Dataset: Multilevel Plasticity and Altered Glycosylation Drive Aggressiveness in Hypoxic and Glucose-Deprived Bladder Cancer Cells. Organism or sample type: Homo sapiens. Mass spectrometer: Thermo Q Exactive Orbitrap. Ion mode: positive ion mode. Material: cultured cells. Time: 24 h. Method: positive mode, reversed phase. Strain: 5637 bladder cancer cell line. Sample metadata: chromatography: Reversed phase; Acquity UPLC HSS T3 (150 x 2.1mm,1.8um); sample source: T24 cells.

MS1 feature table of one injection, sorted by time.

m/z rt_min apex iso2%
172.1121 16.60 6.4e4 -
141.9644 16.62 1.5e5 -
183.1379 16.66 8.2e4 -
105.0339 16.66 7.9e4 -
184.0054 16.66 6.1e4 -
98.5157 16.68 9.3e4 -
110.0605 16.68 7.8e4 -
119.0496 16.68 7.6e4 -
204.0081 16.68 7.3e4 -
297.9255 16.68 6.9e4 -
141.9645 16.70 1.7e5 -
136.0385 16.70 1.2e5 -
113.9771 16.70 9.8e4 -
143.9626 16.70 9.0e4 -
130.9507 16.70 8.6e4 -
122.0281 16.70 8.2e4 -
100.9322 16.70 7.6e4 -
149.0598 16.70 7.5e4 -
158.0124 16.70 7.2e4 -
136.0637 16.72 2.4e5 -
136.0049 16.72 1.4e5 -
142.0034 16.72 1.2e5 -
113.9704 16.72 7.9e4 -
151.9496 16.72 6.4e4 -
121.0077 16.75 9.0e4 -
88.0238 16.77 7.1e4 -
259.0499 16.77 7.1e4 -
294.8626 16.77 6.9e4 -
135.9795 16.79 2.5e5 -
130.9622 16.79 8.4e4 -
102.0223 16.79 7.4e4 -
116.9722 16.79 6.6e4 -
99.0141 16.81 3.3e5 -
136.0163 16.81 2.3e5 -
113.9603 16.81 1.8e5 -
141.9528 16.81 1.3e5 -
113.9513 16.81 1.2e5 -
99.0340 16.81 7.1e4 -
132.9770 16.81 6.1e4 -
90.0090 16.83 2.0e5 -
97.1017 16.83 8.1e4 -
174.9533 16.83 7.9e4 -
102.5360 16.83 7.3e4 -
179.0719 16.83 6.3e4 -
113.9665 16.85 3.3e5 -
512.4754 16.85 1.1e5 -
186.0085 16.85 7.4e4 -
139.0201 16.87 9.0e4 -
90.0919 16.87 8.1e4 -
99.0140 16.89 3.1e5 -
234.9470 16.89 7.5e4 -
113.9316 16.92 1.9e5 -
246.8620 16.92 6.5e4 -
127.0470 16.94 9.7e4 -
143.1432 16.94 7.0e4 -
141.9525 16.96 1.3e5 -
98.5157 16.96 8.9e4 -
164.1150 16.96 8.5e4 -
106.9924 16.96 7.5e4 -
113.9600 16.98 1.7e5 -
175.1117 16.98 7.9e4 -
109.0764 17.00 5.8e4 -
160.9722 17.02 9.7e4 -
106.0084 17.02 7.7e4 -
392.2873 17.02 5.7e4 -
130.9770 17.04 1.4e5 -
139.0204 17.04 8.9e4 -
119.0495 17.04 8.8e4 -
124.0246 17.04 7.1e4 -
139.0942 17.04 6.4e4 -
195.1379 17.06 6.5e4 -
132.9028 17.06 6.2e4 -
141.9645 17.09 2.1e5 -
104.0428 17.09 7.5e4 -
179.1179 17.09 7.4e4 -
184.0040 17.09 7.4e4 -
99.0340 17.09 6.7e4 -
247.2055 17.09 6.1e4 -
113.9701 17.11 1.7e5 -
136.0836 17.11 8.5e4 -
229.8929 17.11 7.5e4 -
292.0602 17.11 6.2e4 -
90.0090 17.13 2.3e5 -
113.9717 17.13 1.0e5 -
141.9489 17.13 8.1e4 -
158.0124 17.13 7.1e4 -
130.0434 17.13 7.0e4 -
139.0202 17.15 9.5e4 -
130.9615 17.15 8.5e4 -
184.9856 17.15 7.1e4 -
88.0238 17.15 7.0e4 -
122.0281 17.15 6.0e4 -
150.0914 17.17 8.1e4 -
135.9796 17.19 2.3e5 -
110.0605 17.21 7.8e4 -
149.0296 17.21 5.6e4 -
74.5313 17.23 7.2e4 -
102.0223 17.23 6.0e4 -
246.8621 17.26 7.4e4 -
132.9028 17.26 7.0e4 -
172.1695 17.26 6.8e4 -
120.0307 17.26 5.9e4 -
111.0395 17.28 9.6e4 -
109.0111 17.28 7.3e4 -
351.8393 17.28 6.6e4 -
113.9318 17.30 2.0e5 -
113.9599 17.30 1.8e5 -
119.9606 17.30 7.1e4 -
139.0205 17.32 8.9e4 -
132.9758 17.32 7.3e4 -
105.0339 17.32 6.9e4 -
115.9681 17.32 5.8e4 -
90.0090 17.34 2.4e5 -
162.0549 17.34 8.0e4 -
116.9722 17.34 6.9e4 -
201.0608 17.34 6.9e4 -
209.1536 17.34 6.2e4 -
86.5062 17.36 7.2e4 -
102.0223 17.36 6.7e4 -
113.9325 17.38 1.6e5 -
113.9964 17.40 2.0e5 -
131.0063 17.40 1.1e5 -
172.1121 17.40 8.2e4 -
84.0120 17.40 7.1e4 -
241.0682 17.42 9.0e4 -
117.1026 17.45 8.1e4 -
183.1379 17.45 7.4e4 -
237.1161 17.45 7.3e4 -
141.9644 17.47 1.9e5 -
104.0428 17.47 7.9e4 -
90.0919 17.47 7.4e4 -
183.1744 17.47 5.9e4 -
142.9557 17.47 5.8e4 -
141.9825 17.49 7.7e4 -
97.1018 17.51 7.9e4 -
136.0382 17.53 1.1e5 -
193.9299 17.55 8.6e4 -
157.0111 17.55 7.6e4 -
292.0603 17.55 6.4e4 -
302.1442 17.55 5.8e4 -
130.9623 17.57 8.5e4 -
179.1178 17.60 6.9e4 -
179.1430 17.60 6.7e4 -
84.0120 17.62 6.7e4 -
83.0610 17.62 6.5e4 -
139.0201 17.64 8.8e4 -
130.9572 17.64 7.3e4 -
132.9706 17.64 7.3e4 -
175.1116 17.64 6.7e4 -
294.8625 17.64 6.6e4 -
115.9681 17.68 6.7e4 -
141.9644 17.70 1.7e5 -
136.0051 17.70 1.3e5 -
113.9514 17.70 1.1e5 -
149.0445 17.70 6.2e4 -
392.2871 17.72 7.3e4 -
242.0345 17.74 8.5e4 -
229.0395 17.74 6.0e4 -
142.0348 17.76 7.7e4 -
273.8935 17.76 6.9e4 -
265.9662 17.76 6.0e4 -
117.1025 17.79 6.1e4 -
164.1070 17.79 5.9e4 -
139.0942 17.79 5.6e4 -
281.1651 17.81 7.8e4 -
116.9722 17.83 5.9e4 -
141.9826 17.85 6.3e4 -
146.0389 17.87 6.9e4 -
106.0084 17.89 6.4e4 -
